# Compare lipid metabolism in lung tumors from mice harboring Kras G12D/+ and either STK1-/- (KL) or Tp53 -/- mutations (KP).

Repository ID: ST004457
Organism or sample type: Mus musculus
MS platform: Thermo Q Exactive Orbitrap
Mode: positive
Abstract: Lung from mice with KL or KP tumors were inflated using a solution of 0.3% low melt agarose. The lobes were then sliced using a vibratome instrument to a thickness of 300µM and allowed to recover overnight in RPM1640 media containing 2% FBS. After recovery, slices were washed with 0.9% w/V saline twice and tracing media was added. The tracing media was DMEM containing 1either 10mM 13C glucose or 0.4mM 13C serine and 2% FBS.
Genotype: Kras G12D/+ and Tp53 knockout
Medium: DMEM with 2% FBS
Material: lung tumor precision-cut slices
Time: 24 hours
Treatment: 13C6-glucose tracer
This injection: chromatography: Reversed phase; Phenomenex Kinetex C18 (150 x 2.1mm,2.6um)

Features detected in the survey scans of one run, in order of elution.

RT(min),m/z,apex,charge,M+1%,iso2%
16.77,713.639,8.7e5,-,-,-
16.77,1756.541,8.2e5,-,-,-
16.77,859.749,7.6e5,-,-,-
16.78,1022.799,3.3e6,1,45,-
16.78,1020.792,1.1e6,-,-,-
16.78,986.853,1.0e6,-,-,-
16.78,868.779,8.2e5,-,-,-
16.78,609.524,7.5e5,1,44,-
16.80,1497.053,1.8e6,1,96,47
16.80,985.880,9.3e5,-,-,-
16.81,1021.796,6.1e6,-,-,-
16.81,843.808,2.1e6,-,-,-
16.82,1502.009,9.8e5,1,103,-
16.82,627.535,1.6e6,-,-,-
16.82,982.870,1.0e6,-,-,-
16.83,1019.789,2.4e6,-,-,-
16.83,1480.027,1.8e6,1,80,-
16.83,959.745,1.5e6,-,-,-
16.85,957.858,3.3e6,1,61,39
16.86,674.681,1.3e6,-,-,-
16.86,522.524,1.2e6,1,39,-
16.86,1482.034,7.5e5,-,-,-
16.87,815.700,2.5e6,1,55,-
16.87,926.720,2.3e6,-,-,-
16.87,813.685,2.1e6,1,48,-
16.87,983.873,1.9e6,-,-,-
16.87,725.694,1.0e6,1,64,-
16.87,833.742,9.1e5,-,-,-
16.88,980.864,3.1e6,1,75,-
16.88,923.710,2.0e6,1,64,-
16.88,692.691,1.7e6,1,47,-
16.88,960.749,1.2e6,-,-,-
16.88,856.740,7.3e5,-,-,-
16.89,885.731,1.4e6,1,65,-
16.89,505.498,7.3e5,-,-,-
16.91,647.573,1.6e6,-,-,-
16.92,888.799,8.6e5,-,-,-
16.93,927.723,1.4e6,-,-,-
16.93,867.776,9.7e5,-,-,-
16.94,984.878,1.2e6,-,-,-
16.96,920.761,6.3e6,-,-,-
16.96,1008.897,1.9e6,-,-,-
16.96,928.815,1.0e6,-,-,-
16.96,878.715,9.7e5,-,-,-
16.96,918.814,1.1e6,1,39,-
16.96,535.508,1.1e6,1,44,-
16.97,830.760,6.9e6,1,60,-
16.97,878.798,5.4e6,-,-,-
16.97,832.739,1.7e6,-,-,-
16.97,882.751,1.6e6,-,-,-
16.97,761.648,7.7e5,-,-,-
16.98,648.577,9.9e5,-,-,-
16.98,835.795,9.4e5,-,-,-
16.99,954.848,6.8e6,-,-,-
16.99,813.733,8.1e5,1,53,-
17.00,1733.545,1.6e6,1,39,-
17.00,760.644,1.2e6,-,-,-
17.00,879.800,9.7e5,-,-,-
17.01,962.816,7.3e5,-,-,-
17.02,1731.539,1.9e6,-,-,-
17.03,577.519,4.2e6,-,-,-
17.03,575.503,4.1e6,1,38,-
17.03,916.808,3.5e6,-,-,-
17.03,857.761,1.8e6,1,72,-
17.03,823.820,1.3e6,-,-,-
17.04,895.715,8.5e6,-,-,-
17.04,817.800,1.7e6,-,-,-
17.05,1732.542,2.3e6,-,-,-
17.05,1736.494,2.2e6,1,118,80
17.06,904.796,4.0e6,1,62,-
17.07,813.787,1.7e6,1,53,-
17.07,835.750,1.4e6,-,-,-
17.07,740.658,1.3e6,1,55,-
17.07,825.828,7.4e5,-,-,-
17.08,1009.900,1.3e6,-,-,-
17.08,1739.505,8.5e5,-,-,-
17.09,906.802,7.7e5,-,-,-
17.10,917.812,2.0e6,-,-,-
17.10,688.602,8.4e6,1,53,13
17.10,807.766,6.5e6,1,53,89
17.10,906.782,4.9e6,1,22,-
17.10,896.718,4.7e6,1,32,11
17.10,955.851,4.6e6,1,50,-
17.10,886.784,4.2e6,1,66,17
17.10,811.780,3.6e6,1,43,-
17.10,803.753,3.3e6,-,-,-
17.10,720.656,2.7e6,-,-,-
17.10,801.747,2.4e6,1,80,-
17.10,739.655,2.2e6,-,-,-
17.10,602.522,1.9e6,-,-,-
17.10,819.808,1.8e6,1,59,77
17.10,953.836,1.7e6,-,-,-
17.10,818.723,1.6e6,1,58,-
17.10,802.688,1.6e6,1,61,-
17.10,578.523,1.5e6,-,-,-
17.10,816.798,1.4e6,-,-,-
17.10,647.503,1.4e6,1,43,-
17.10,909.763,1.2e6,-,-,-
17.10,818.804,1.0e6,-,-,-
17.10,693.558,7.5e5,-,-,-
17.10,799.678,7.4e5,1,61,-
17.11,805.760,4.4e6,-,-,-
17.11,821.733,3.0e6,1,62,-
17.11,804.757,2.7e6,-,-,-
17.11,998.797,2.6e6,-,-,-
17.11,873.696,2.2e6,-,-,-
17.11,834.792,1.6e6,-,-,-
17.11,858.763,8.3e5,-,-,-
17.11,737.649,8.2e5,1,53,-
17.12,815.794,1.4e6,-,-,-
17.12,889.809,1.2e6,-,-,-
17.13,839.779,8.3e5,-,-,-
17.14,736.645,1.3e6,-,-,-
17.15,723.605,1.6e6,1,53,-
17.15,999.801,1.2e6,-,-,-
17.16,879.773,4.8e6,-,-,-
17.16,996.792,1.3e6,-,-,-
17.16,891.814,1.1e6,-,-,-
17.16,598.577,7.9e5,-,-,-
17.17,882.783,5.2e6,-,-,-
17.17,721.660,7.3e5,-,-,-
17.17,893.822,1.3e6,-,-,-
17.17,888.804,1.2e6,-,-,-
17.18,883.788,5.6e6,1,46,53
17.18,876.704,3.6e6,-,-,-
17.18,878.772,2.8e6,-,-,-
17.18,909.731,1.7e6,1,68,-
17.18,892.677,1.0e6,-,-,-
17.18,892.819,7.7e5,-,-,-
17.18,897.835,7.3e5,-,-,-
17.19,895.829,1.0e6,-,-,-
17.20,877.769,3.0e6,-,-,-
17.22,877.708,2.3e6,-,-,-
17.23,890.813,7.4e5,-,-,-
17.24,902.721,2.3e6,-,-,-
17.24,899.710,1.5e6,-,-,-
17.24,937.806,1.1e6,-,-,-
17.24,896.760,5.9e6,-,-,-
17.24,952.735,3.9e6,1,35,11
17.24,949.726,2.5e6,1,73,-
17.24,891.775,9.4e5,1,48,-
17.24,980.776,8.7e5,1,54,-
17.24,841.726,8.0e5,-,-,-
17.25,968.711,8.8e5,-,-,-
17.26,903.723,1.3e6,-,-,-
17.28,899.771,5.4e6,1,22,-
17.28,1001.836,1.4e6,-,-,-
17.29,915.742,8.3e5,-,-,-
17.30,976.824,4.0e6,-,-,-
17.30,979.773,1.3e6,-,-,-
17.31,561.524,7.3e5,-,-,-
17.32,1024.833,1.9e6,1,89,-
17.32,977.827,9.6e5,-,-,-
17.33,854.760,2.1e6,1,57,-
17.34,994.786,4.5e6,-,-,-
17.34,999.823,4.3e6,1,57,-
17.34,931.764,1.6e6,-,-,-
17.34,603.535,1.2e6,-,-,-
17.34,722.666,8.1e5,1,47,-
17.35,959.780,8.0e5,-,-,-
17.36,806.761,5.6e6,-,-,-
17.36,1004.864,2.4e6,-,-,-
17.36,937.872,1.0e6,-,-,-
17.36,1002.752,7.3e5,1,43,-
17.37,929.757,7.3e6,-,-,-
17.37,998.818,5.8e6,-,-,-
17.37,938.814,1.0e6,-,-,-
17.37,966.825,7.7e5,-,-,-
17.37,995.789,2.9e6,-,-,-
17.38,997.796,6.6e6,-,-,-
17.41,930.761,4.9e6,-,-,-
17.41,1427.391,2.4e6,1,64,38
17.41,1007.874,2.2e6,-,-,-
17.41,945.733,1.9e6,-,-,-
17.41,954.812,8.8e5,-,-,-
17.44,1424.392,2.0e6,1,123,-
17.44,961.899,2.0e6,1,33,-
17.44,1005.867,1.8e6,-,-,-
17.44,886.815,1.8e6,-,-,-
17.44,946.736,1.4e6,-,-,-
17.44,765.671,1.4e6,-,-,-
17.44,934.825,1.3e6,-,-,-
17.44,867.780,1.2e6,-,-,-
17.44,956.771,9.5e5,-,-,-
17.44,1009.880,9.1e5,1,47,-
17.46,935.804,1.0e6,-,-,-
17.47,887.818,1.4e6,-,-,-
17.49,953.757,6.8e6,-,-,-
17.49,1006.874,1.0e6,-,-,-
17.49,889.762,1.0e6,1,64,-
17.49,864.829,9.0e5,1,80,50
17.50,913.842,1.9e6,-,-,-
17.50,969.732,1.8e6,1,65,-
17.50,1008.876,1.2e6,-,-,-
17.50,762.661,7.8e5,1,56,26
17.50,888.820,7.5e5,1,46,-
17.51,935.827,8.3e5,-,-,-
17.51,875.711,7.3e5,-,-,-
17.51,954.760,4.8e6,1,33,-
17.51,932.855,4.7e6,-,-,-
